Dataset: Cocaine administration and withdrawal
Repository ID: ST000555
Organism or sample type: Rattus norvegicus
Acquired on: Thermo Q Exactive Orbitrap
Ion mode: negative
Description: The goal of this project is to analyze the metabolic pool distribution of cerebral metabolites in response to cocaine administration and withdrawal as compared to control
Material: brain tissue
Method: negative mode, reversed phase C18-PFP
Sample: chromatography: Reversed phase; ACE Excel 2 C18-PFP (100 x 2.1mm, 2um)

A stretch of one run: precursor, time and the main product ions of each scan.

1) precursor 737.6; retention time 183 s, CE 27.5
strong (>30%): 675.9 676.7 693.4 694.4 705.5 707.4 719.1 720.1
medium (5-30%): 241.0 265.2 360.1 362.2 364.4 551.3 636.6 662.2 664.9 684.0 692.0 692.6 708.9 716.1

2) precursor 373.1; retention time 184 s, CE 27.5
strong (>30%): 241.0 255.1 283.1 285.1
medium (5-30%): 243.1 327.1
weak (<5%): 257.1 328.1 329.2 343.0 355.1

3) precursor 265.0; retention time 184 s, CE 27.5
strong (>30%): 194.2
medium (5-30%): 206.0
weak (<5%): 152.0 195.1 223.0

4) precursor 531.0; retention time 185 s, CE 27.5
strong (>30%): 265.2

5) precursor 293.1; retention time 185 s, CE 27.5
strong (>30%): 249.1
medium (5-30%): 250.0

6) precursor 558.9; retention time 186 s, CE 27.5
strong (>30%): 293.1
medium (5-30%): 249.2
weak (<5%): 540.0 541.1

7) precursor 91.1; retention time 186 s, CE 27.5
strong (>30%): 91.1
medium (5-30%): 58.9 71.0
weak (<5%): 89.0

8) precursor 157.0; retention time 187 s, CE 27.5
strong (>30%): 157.0
medium (5-30%): 112.9 138.9
weak (<5%): 84.9 87.0 99.0 111.1 128.9

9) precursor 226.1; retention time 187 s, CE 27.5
strong (>30%): 181.0 182.0
weak (<5%): 125.0 183.1

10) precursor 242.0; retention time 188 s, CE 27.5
strong (>30%): 225.0

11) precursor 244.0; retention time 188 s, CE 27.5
strong (>30%): 226.9
medium (5-30%): 225.9

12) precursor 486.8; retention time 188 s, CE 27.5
strong (>30%): 241.9 244.0
medium (5-30%): 225.1 227.0 243.2

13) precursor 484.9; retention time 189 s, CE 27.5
strong (>30%): 241.9
weak (<5%): 225.1

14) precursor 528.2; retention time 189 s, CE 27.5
strong (>30%): 366.1
medium (5-30%): 300.2 334.2 335.1 367.1 508.8
weak (<5%): 244.0 358.3 390.2 510.0 511.1

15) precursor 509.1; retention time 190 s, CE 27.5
strong (>30%): 242.0 244.0
medium (5-30%): 225.0 227.0 242.9 245.1
weak (<5%): 226.0 265.1

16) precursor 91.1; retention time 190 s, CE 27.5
strong (>30%): 90.9
medium (5-30%): 70.9
weak (<5%): 58.9 88.9

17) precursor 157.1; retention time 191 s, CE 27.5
strong (>30%): 157.1
medium (5-30%): 113.1
weak (<5%): 96.9 98.9 111.3 112.1 115.0 127.9 129.1 139.1

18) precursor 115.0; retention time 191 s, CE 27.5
strong (>30%): 115.0
weak (<5%): 71.0 97.0

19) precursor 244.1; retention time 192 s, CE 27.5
strong (>30%): 226.9
medium (5-30%): 225.1 226.1 227.9
weak (<5%): 199.0

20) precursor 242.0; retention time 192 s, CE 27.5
strong (>30%): 224.9
medium (5-30%): 226.0
weak (<5%): 197.1 222.9

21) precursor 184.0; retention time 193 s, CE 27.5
strong (>30%): 88.8 139.0 165.0
medium (5-30%): 92.0 97.1 101.1 108.9 121.2 124.9 140.0 141.0 155.1 166.1
weak (<5%): 56.8 95.0 110.0 111.1 136.9 143.2 147.1 151.0 184.4

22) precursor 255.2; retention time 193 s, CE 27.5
strong (>30%): 211.1 237.0 237.9 255.4
medium (5-30%): 107.0 132.8 139.0 148.2 166.7 171.2 192.0 193.0 210.2 212.1 216.1 223.7 225.0 227.0 236.0 239.9
weak (<5%): 135.1 183.5

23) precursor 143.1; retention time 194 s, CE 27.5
strong (>30%): 143.1
weak (<5%): 99.1 114.1 115.0 125.0

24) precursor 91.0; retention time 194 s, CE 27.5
strong (>30%): 90.9
medium (5-30%): 58.9 71.0
weak (<5%): 88.8

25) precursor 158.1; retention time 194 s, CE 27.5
strong (>30%): 158.0
weak (<5%): 99.1 111.0 111.9 113.0 114.4 115.2 139.1 139.9 141.1

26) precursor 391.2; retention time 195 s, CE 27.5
strong (>30%): 301.2
medium (5-30%): 229.2 271.1 331.1 346.1 347.1 371.9 373.1
weak (<5%): 239.4 261.2 267.1 269.4 313.1 328.1 355.3 359.6 374.2

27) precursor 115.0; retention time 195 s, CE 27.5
strong (>30%): 115.0
weak (<5%): 59.0 70.9 96.9

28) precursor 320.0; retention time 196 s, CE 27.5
strong (>30%): 288.1
medium (5-30%): 256.2 276.2 301.1
weak (<5%): 221.9 275.0 277.3 302.3 318.4

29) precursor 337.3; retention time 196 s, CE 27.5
strong (>30%): 293.0
medium (5-30%): 294.1

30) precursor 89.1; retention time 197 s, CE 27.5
strong (>30%): 89.0
medium (5-30%): 88.0

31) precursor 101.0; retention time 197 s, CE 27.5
strong (>30%): 100.9
medium (5-30%): 56.9
weak (<5%): 73.0

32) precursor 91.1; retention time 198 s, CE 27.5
strong (>30%): 90.8
medium (5-30%): 59.0 70.9
weak (<5%): 89.0

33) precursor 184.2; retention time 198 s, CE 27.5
strong (>30%): 89.0 139.0 165.1
medium (5-30%): 57.0 68.9 82.9 97.1 100.3 101.0 109.2 113.1 121.2 123.0 125.0 135.0 140.0 140.9 153.1 155.1 166.1 167.0
weak (<5%): 114.1

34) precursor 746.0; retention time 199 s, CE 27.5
strong (>30%): 685.9 700.8 701.5 714.7 727.5 735.2 736.8
medium (5-30%): 361.9 524.2 552.3 576.1 592.3 606.4 616.5 619.8 636.3 647.3 667.9 724.9 725.9 729.2 730.0

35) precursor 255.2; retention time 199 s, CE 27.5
strong (>30%): 211.1
medium (5-30%): 73.9 131.2 180.2 193.0 212.1 236.8
weak (<5%): 120.7 123.1 154.1 167.0 178.8 183.0 210.2 223.0 225.1 236.1 239.4 240.0 240.8 255.2

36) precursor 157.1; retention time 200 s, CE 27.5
strong (>30%): 157.1
weak (<5%): 101.1 112.4 113.0 113.9 115.1 126.9 129.2 138.0 139.0

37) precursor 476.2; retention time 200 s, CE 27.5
strong (>30%): 281.0
medium (5-30%): 282.2
weak (<5%): 194.1 458.2

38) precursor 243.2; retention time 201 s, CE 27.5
strong (>30%): 199.0 200.0 225.0
medium (5-30%): 74.1 131.0 168.1 181.1 183.0 198.2 225.9 227.0
weak (<5%): 86.8 125.0 182.3 189.2 201.1 202.4 212.9 223.3

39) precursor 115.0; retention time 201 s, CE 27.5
strong (>30%): 115.0
weak (<5%): 70.9 97.1

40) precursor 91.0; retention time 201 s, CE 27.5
strong (>30%): 91.0
medium (5-30%): 59.0 71.0
weak (<5%): 89.0

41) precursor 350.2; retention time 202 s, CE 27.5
strong (>30%): 263.1
medium (5-30%): 211.1 245.1
weak (<5%): 332.1

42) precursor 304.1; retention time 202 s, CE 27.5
strong (>30%): 260.1
weak (<5%): 99.0 173.1 226.1 285.1

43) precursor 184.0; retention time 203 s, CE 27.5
strong (>30%): 88.9 138.9 165.0 165.9
medium (5-30%): 87.0 93.0 96.0 101.1 109.1 125.0 140.2 142.9 147.2 151.1 153.0 155.3
weak (<5%): 69.0 72.9 113.2 125.7 137.0 163.8

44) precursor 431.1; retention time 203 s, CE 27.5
strong (>30%): 305.2 319.2 349.1 351.2
medium (5-30%): 241.1 273.2 275.1 290.1 306.2 317.1 318.4 320.2 350.2 352.2 355.3 412.4 413.3
weak (<5%): 243.2 274.2 276.2 356.3 385.9

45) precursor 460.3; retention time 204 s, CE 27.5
strong (>30%): 281.0
medium (5-30%): 282.1
weak (<5%): 137.0 442.1

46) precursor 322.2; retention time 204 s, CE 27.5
strong (>30%): 203.1 278.1 304.1
medium (5-30%): 185.1 204.1 247.2 248.1 260.1 261.2 277.3 279.1 305.2
weak (<5%): 134.9 216.2 235.2 265.3 283.1 289.4 291.2 293.3 299.0 302.9

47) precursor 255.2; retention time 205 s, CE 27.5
strong (>30%): 193.1 237.1
medium (5-30%): 154.0 194.2 210.1 211.2 238.1 255.2
weak (<5%): 74.1 191.9 223.0 226.1

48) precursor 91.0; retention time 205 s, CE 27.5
strong (>30%): 90.9
medium (5-30%): 71.0
weak (<5%): 59.1 89.0

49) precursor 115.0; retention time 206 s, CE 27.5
strong (>30%): 114.9
weak (<5%): 70.9 97.0

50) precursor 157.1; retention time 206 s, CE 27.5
strong (>30%): 157.0
weak (<5%): 85.1 101.0 111.2 112.1 113.1 114.1 117.1 126.0 126.8 129.1 138.1 139.1

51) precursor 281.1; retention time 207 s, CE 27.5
strong (>30%): 263.1
weak (<5%): 219.1

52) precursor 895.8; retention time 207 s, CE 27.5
strong (>30%): 864.9 865.6 871.1 880.2
medium (5-30%): 850.2 851.2 856.1 857.2 862.1 872.1 877.2 881.0
weak (<5%): 783.3 834.8 841.2 863.0 866.5 878.0

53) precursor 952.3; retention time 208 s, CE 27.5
strong (>30%): 922.2 928.2 937.1
medium (5-30%): 907.2 913.2 914.1 919.2 923.0 929.0 933.9 934.6 938.0
weak (<5%): 844.6 872.6 892.2 897.9 898.7 904.2 907.9 920.1

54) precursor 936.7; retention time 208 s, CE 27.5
strong (>30%): 905.9
medium (5-30%): 925.9 926.6
weak (<5%): 539.4 540.3 619.3 637.3 638.3 883.2 904.7 913.1 915.3 917.1

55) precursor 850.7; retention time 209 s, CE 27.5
strong (>30%): 739.6
medium (5-30%): 740.5
weak (<5%): 717.7

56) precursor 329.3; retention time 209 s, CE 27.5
strong (>30%): 271.2 311.2
medium (5-30%): 253.2 272.2 312.3
weak (<5%): 254.2 267.3 285.2

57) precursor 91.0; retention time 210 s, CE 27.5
strong (>30%): 90.9
medium (5-30%): 59.0 71.0
weak (<5%): 74.9 88.9

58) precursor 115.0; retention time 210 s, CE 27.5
strong (>30%): 115.0
weak (<5%): 58.9 71.0 97.0

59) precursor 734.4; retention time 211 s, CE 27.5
strong (>30%): 715.0
medium (5-30%): 377.8 408.1 446.2 480.3 487.3 569.3 622.0 635.5 644.3 664.3 671.8 689.4 690.3 691.3 692.2 697.6 703.5 711.9 716.5 721.6 726.1

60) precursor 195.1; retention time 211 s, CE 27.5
strong (>30%): 133.0 177.0
medium (5-30%): 151.0 178.1
weak (<5%): 149.9 165.0

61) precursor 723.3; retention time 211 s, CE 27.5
strong (>30%): 707.8
medium (5-30%): 703.4 708.6 712.2
weak (<5%): 483.9 689.2 692.2 696.6 705.8 709.7

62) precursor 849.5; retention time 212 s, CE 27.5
strong (>30%): 816.2
medium (5-30%): 708.7 760.8 775.8 780.5 789.6 794.2 811.4 812.1 836.3
weak (<5%): 766.3 768.1 776.8 790.3 795.1 803.7 804.5 805.7 815.5 832.6 833.9 837.0

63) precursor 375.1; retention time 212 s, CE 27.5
strong (>30%): 243.1
medium (5-30%): 331.2
weak (<5%): 314.9 332.2
